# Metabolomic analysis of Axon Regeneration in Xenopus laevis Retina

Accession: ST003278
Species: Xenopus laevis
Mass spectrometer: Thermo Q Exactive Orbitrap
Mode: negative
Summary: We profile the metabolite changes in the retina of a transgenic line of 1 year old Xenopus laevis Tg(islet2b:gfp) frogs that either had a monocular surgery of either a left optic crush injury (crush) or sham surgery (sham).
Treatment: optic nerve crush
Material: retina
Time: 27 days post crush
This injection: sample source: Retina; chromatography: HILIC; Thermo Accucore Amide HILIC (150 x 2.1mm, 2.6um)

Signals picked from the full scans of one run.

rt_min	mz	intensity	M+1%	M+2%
14.06	87.709	1.6e3	-	-
14.09	82.953	2.8e4	-	-
14.14	441.682	4.0e4	-	-
14.14	439.685	3.7e4	-	-
14.14	161.841	3.5e4	-	-
14.14	235.084	3.4e4	12	-
14.14	123.901	3.2e4	-	-
14.14	119.034	3.0e4	-	-
14.14	158.846	2.9e4	-	-
14.14	159.844	2.9e4	-	-
14.14	84.950	2.8e4	-	-
14.14	421.227	2.6e4	-	-
14.14	443.679	2.3e4	-	-
14.14	92.006	2.1e4	-	-
14.14	209.833	2.1e4	-	-
14.14	136.861	2.0e4	-	-
14.14	102.956	1.9e4	-	-
14.14	119.946	1.8e4	-	-
14.14	381.160	1.7e4	-	-
14.14	223.849	1.7e4	-	-
14.14	92.927	1.7e4	-	-
14.14	262.976	1.6e4	-	-
14.14	194.988	1.6e4	-	-
14.14	163.839	1.5e4	-	-
14.14	316.948	1.5e4	-	-
14.14	170.944	1.5e4	-	-
14.14	124.006	1.4e4	-	-
14.14	140.912	1.3e4	-	-
14.14	125.899	1.3e4	-	-
14.14	94.924	1.2e4	-	-
14.14	118.930	1.2e4	-	-
14.14	238.932	1.2e4	-	-
14.14	203.799	1.1e4	-	-
14.14	467.716	1.1e4	-	-
14.14	166.832	1.1e4	-	-
14.14	135.970	1.0e4	-	-
14.14	258.819	1.0e4	-	-
14.14	148.006	1.0e4	-	-
14.14	125.898	1.0e4	-	-
14.14	155.873	9.8e3	-	-
14.14	196.947	9.4e3	-	-
14.14	93.007	9.4e3	-	-
14.14	146.965	9.3e3	-	-
14.14	138.859	9.1e3	-	-
14.14	253.827	8.9e3	-	-
14.14	142.909	8.8e3	-	-
14.14	214.135	8.7e3	-	-
14.14	469.713	8.6e3	-	-
14.14	137.008	8.3e3	-	-
14.14	150.886	8.1e3	-	-
14.14	113.988	8.0e3	-	-
14.14	187.860	7.9e3	-	-
14.14	182.022	7.5e3	-	-
14.14	152.883	7.4e3	-	-
14.14	169.873	6.5e3	-	-
14.14	177.844	6.5e3	-	-
14.14	107.993	6.1e3	-	-
14.14	174.955	6.1e3	-	-
14.14	325.185	6.0e3	-	-
14.14	413.650	5.9e3	-	-
14.14	173.084	5.6e3	-	-
14.14	110.898	5.5e3	-	-
14.14	332.922	5.3e3	-	-
14.14	222.080	5.2e3	-	-
14.14	236.096	4.8e3	-	-
14.14	116.003	4.8e3	-	-
14.14	432.583	4.8e3	-	-
14.14	120.927	4.7e3	-	-
14.14	172.941	4.7e3	-	-
14.14	306.919	4.3e3	-	-
14.14	344.979	4.2e3	-	-
14.14	465.719	3.4e3	-	-
14.14	166.860	2.9e3	-	-
14.14	116.971	2.8e3	-	-
14.14	115.003	2.3e3	-	-
14.14	232.109	2.2e3	-	-
14.14	154.880	2.1e3	-	-
14.14	169.928	2.0e3	-	-
14.14	87.707	1.5e3	-	-
14.18	91.001	3.1e3	-	-
14.18	156.056	1.9e3	-	-
14.23	134.894	2.1e4	-	-
14.23	381.160	1.4e4	-	-
14.23	116.927	9.6e3	-	-
14.23	153.868	9.6e3	-	-
14.23	186.103	8.6e3	-	-
14.23	136.891	7.5e3	-	-
14.23	200.119	7.2e3	-	-
14.23	155.865	5.8e3	-	-
14.23	167.836	5.6e3	-	-
14.23	169.833	4.5e3	-	-
14.23	250.112	4.2e3	-	-
14.23	256.994	3.9e3	-	-
14.23	228.994	3.8e3	-	-
14.23	199.035	3.6e3	-	-
14.23	168.912	3.4e3	-	-
14.23	144.034	2.5e3	-	-
14.23	789.399	2.4e3	-	-
14.23	146.031	2.3e3	-	-
14.23	163.988	2.0e3	-	-
14.23	252.109	1.9e3	-	-
14.23	206.012	1.9e3	-	-
14.23	258.991	1.9e3	-	-
14.25	193.815	4.2e4	-	-
14.25	164.835	2.8e4	-	-
14.25	180.972	1.6e4	-	-
14.25	258.047	1.5e4	-	-
14.25	92.927	1.4e4	-	-
14.25	439.685	1.3e4	-	-
14.25	441.682	1.3e4	-	-
14.25	94.924	9.2e3	-	-
14.25	148.006	9.0e3	-	-
14.25	211.065	6.2e3	-	-
14.25	144.923	5.7e3	-	-
14.25	167.931	5.6e3	-	-
14.25	190.894	5.5e3	-	-
14.25	116.003	5.1e3	-	-
14.25	146.965	5.1e3	-	-
14.25	166.915	4.9e3	-	-
14.25	118.000	4.0e3	-	-
14.25	383.158	4.0e3	-	-
14.25	94.989	3.4e3	-	-
14.25	219.097	3.2e3	-	-
14.25	278.073	3.0e3	-	-
14.25	280.070	3.0e3	-	-
14.25	231.071	2.6e3	-	-
14.25	184.019	2.1e3	-	-
14.25	254.997	2.0e3	-	-
14.25	87.710	1.8e3	-	-
14.25	238.093	1.5e3	-	-
14.37	193.815	1.2e4	-	-
14.46	92.006	2.8e4	-	-
14.46	164.835	2.0e4	-	-
14.46	92.927	1.9e4	-	-
14.46	219.855	1.8e4	-	-
14.46	102.956	1.5e4	-	-
14.46	198.808	1.1e4	-	-
14.46	94.924	1.1e4	-	-
14.46	93.007	1.0e4	-	-
14.46	441.682	7.8e3	-	-
14.46	107.993	7.2e3	-	-
14.46	140.912	6.9e3	-	-
14.46	223.849	6.1e3	-	-
14.46	118.930	4.1e3	-	-
14.46	158.846	3.7e3	-	-
14.46	250.112	3.3e3	-	-
14.46	145.949	2.3e3	-	-
14.49	168.912	3.0e3	-	-
14.51	256.050	4.0e4	11	-
14.51	173.091	2.6e4	-	-
14.51	134.894	2.5e4	-	-
14.51	381.160	9.3e3	25	-
14.51	153.868	6.8e3	-	-
14.51	211.065	5.0e3	-	-
14.51	186.103	4.6e3	-	-
14.51	200.119	4.0e3	-	-
14.51	231.071	2.1e3	-	-
14.51	298.097	1.6e3	-	-
14.53	257.819	4.1e4	-	-
14.53	255.822	4.1e4	-	-
14.53	134.864	3.9e4	-	-
14.53	193.815	3.7e4	-	-
14.53	218.093	3.5e4	13	-
14.53	92.927	2.7e4	-	-
14.53	207.836	2.7e4	-	-
14.53	205.839	2.7e4	-	-
14.53	219.855	2.5e4	-	-
14.53	221.852	2.4e4	-	-
14.53	134.865	2.4e4	-	-
14.53	164.836	2.3e4	-	-
14.53	128.959	2.0e4	-	-
14.53	136.862	1.8e4	-	-
14.53	180.972	1.6e4	-	-
14.53	119.034	1.5e4	-	-
14.53	93.007	1.4e4	-	-
14.53	94.989	1.4e4	-	-
14.53	259.816	1.4e4	-	-
14.53	159.844	1.2e4	-	-
14.53	161.841	1.2e4	-	-
14.53	441.681	1.1e4	-	-
14.53	123.901	1.0e4	-	-
14.53	209.833	9.2e3	-	-
14.53	421.227	8.2e3	-	-
14.53	223.849	8.1e3	-	-
14.53	129.975	7.3e3	-	-
14.53	116.003	6.6e3	-	-
14.53	203.799	6.4e3	-	-
14.53	127.000	6.3e3	-	-
14.53	136.861	6.2e3	-	-
14.53	89.023	6.2e3	-	-
14.53	108.901	6.1e3	-	-
14.53	118.000	5.9e3	-	-
14.53	158.846	5.5e3	-	-
14.53	182.022	5.3e3	-	-
14.53	125.899	4.8e3	-	-
14.53	88.003	4.4e3	-	-
14.53	155.873	4.1e3	-	-
14.53	194.988	4.0e3	-	-
14.53	142.909	3.9e3	-	-
14.53	146.965	3.7e3	-	-
